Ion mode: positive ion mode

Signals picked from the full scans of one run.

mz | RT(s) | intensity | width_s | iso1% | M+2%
330.059 | 24 | 9.3e3 | 2 | - | -
331.208 | 24 | 8.9e3 | 3 | - | -
431.044 | 24 | 8.4e3 | 1 | - | -
320.073 | 24 | 8.1e3 | 2 | - | -
136.059 | 24 | 7.8e3 | 2 | - | -
188.124 | 24 | 7.8e3 | 2 | - | -
360.222 | 24 | 7.6e3 | 2 | - | -
312.167 | 24 | 7.1e3 | 1 | - | -
305.146 | 24 | 6.5e3 | 2 | - | -
112.074 | 24 | 6.5e3 | 2 | - | -
141.101 | 24 | 6.2e3 | 1 | - | -
298.176 | 24 | 6.2e3 | 1 | - | -
316.149 | 24 | 6.2e3 | 2 | - | -
327.071 | 24 | 5.8e3 | 2 | - | -
328.192 | 24 | 5.7e3 | 1 | - | -
168.063 | 24 | 5.7e3 | 2 | - | -
109.074 | 24 | 5.4e3 | 2 | - | -
123.089 | 24 | 5.1e3 | 2 | - | -
329.194 | 24 | 5.1e3 | 2 | - | -
402.241 | 24 | 4.8e3 | 1 | - | -
376.225 | 24 | 4.5e3 | 3 | - | -
268.164 | 24 | 4.5e3 | 2 | - | -
334.125 | 24 | 4.3e3 | 2 | - | -
192.157 | 24 | 4.1e3 | 2 | - | -
320.190 | 24 | 4.0e3 | 1 | - | -
416.223 | 24 | 3.8e3 | 2 | - | -
356.189 | 24 | 3.8e3 | 2 | - | -
306.128 | 24 | 3.4e3 | 1 | - | -
350.120 | 24 | 3.2e3 | 2 | - | -
189.122 | 24 | 1.8e4 | 2 | - | -
218.103 | 24 | 1.4e4 | 3 | - | -
199.106 | 24 | 9.1e3 | 2 | - | -
223.032 | 24 | 7.7e3 | 2 | - | -
373.071 | 24 | 6.2e3 | 2 | - | -
211.105 | 24 | 6.0e3 | 2 | - | -
226.071 | 24 | 5.4e3 | 3 | - | -
209.053 | 24 | 4.2e3 | 2 | - | -
392.135 | 24 | 4.0e3 | 2 | - | -
416.072 | 24 | 3.2e3 | 2 | - | -
381.011 | 24 | 5.5e3 | 4 | - | -
238.036 | 24 | 4.0e3 | 3 | - | -
272.122 | 25 | 9.2e3 | 5 | - | -
232.119 | 25 | 7.4e3 | 3 | - | -
309.165 | 25 | 8.0e3 | 6 | - | -
232.116 | 25 | 7.2e3 | 4 | - | -
305.965 | 25 | 4.1e3 | 4 | - | -
390.194 | 25 | 3.9e3 | 3 | - | -
318.094 | 25 | 3.3e3 | 2 | - | -
259.114 | 25 | 1.0e4 | 3 | - | -
313.050 | 25 | 7.4e3 | 4 | - | -
283.981 | 25 | 6.8e3 | 7 | - | -
351.984 | 25 | 4.9e3 | 4 | - | -
175.357 | 25 | 3.6e3 | 2 | - | -
268.982 | 25 | 3.4e3 | 3 | - | -
276.106 | 26 | 8.3e3 | 4 | - | -
157.078 | 26 | 4.2e3 | 3 | - | -
269.969 | 26 | 5.1e3 | 3 | - | -
241.032 | 26 | 1.2e4 | 5 | - | -
316.995 | 27 | 7.0e3 | 8 | - | -
161.978 | 27 | 6.9e3 | 9 | 17 | 28
234.908 | 27 | 3.2e3 | 3 | - | -
147.111 | 27 | 1.4e4 | 9 | - | -
193.929 | 27 | 6.6e3 | 9 | 12 | -
275.933 | 27 | 4.3e3 | 4 | - | -
136.929 | 27 | 2.2e4 | 9 | - | -
228.975 | 27 | 6.0e3 | 3 | 15 | -
207.983 | 27 | 4.1e3 | 6 | - | -
204.997 | 27 | 3.9e3 | 6 | - | -
241.973 | 27 | 3.7e3 | 5 | - | -
248.955 | 28 | 7.4e3 | 4 | - | -
232.119 | 28 | 4.8e3 | 3 | - | -
181.008 | 28 | 3.6e3 | 4 | - | -
169.034 | 28 | 1.5e4 | 4 | - | -
270.952 | 28 | 6.5e3 | 5 | - | -
303.168 | 28 | 4.9e3 | 2 | - | -
177.006 | 28 | 4.3e3 | 10 | - | -
195.968 | 29 | 1.5e4 | 7 | - | -
218.983 | 29 | 8.1e3 | 7 | - | -
228.100 | 29 | 4.1e3 | 3 | - | -
179.989 | 29 | 3.5e3 | 9 | - | -
341.050 | 29 | 3.3e3 | 3 | - | -
128.017 | 30 | 5.7e3 | 5 | - | -
157.022 | 30 | 5.1e3 | 2 | - | -
128.949 | 30 | 1.2e4 | 7 | - | -
228.978 | 30 | 3.2e3 | 3 | - | -
154.989 | 30 | 3.2e3 | 3 | - | -
216.086 | 31 | 4.4e3 | 5 | - | -
141.000 | 31 | 2.2e4 | 1 | - | -
131.086 | 31 | 1.6e4 | 2 | - | -
376.937 | 31 | 7.8e3 | 3 | - | -
119.086 | 31 | 3.7e3 | 2 | - | -
172.097 | 32 | 1.5e4 | 4 | - | -
390.191 | 32 | 1.5e4 | 3 | - | -
201.053 | 32 | 8.4e3 | 2 | - | -
336.974 | 32 | 6.4e3 | 2 | - | -
303.084 | 32 | 5.2e3 | 2 | - | -
428.139 | 32 | 3.3e3 | 2 | - | -
273.112 | 32 | 1.5e4 | 2 | - | -
160.130 | 32 | 3.3e3 | 4 | - | -
370.170 | 32 | 3.2e3 | 3 | - | -
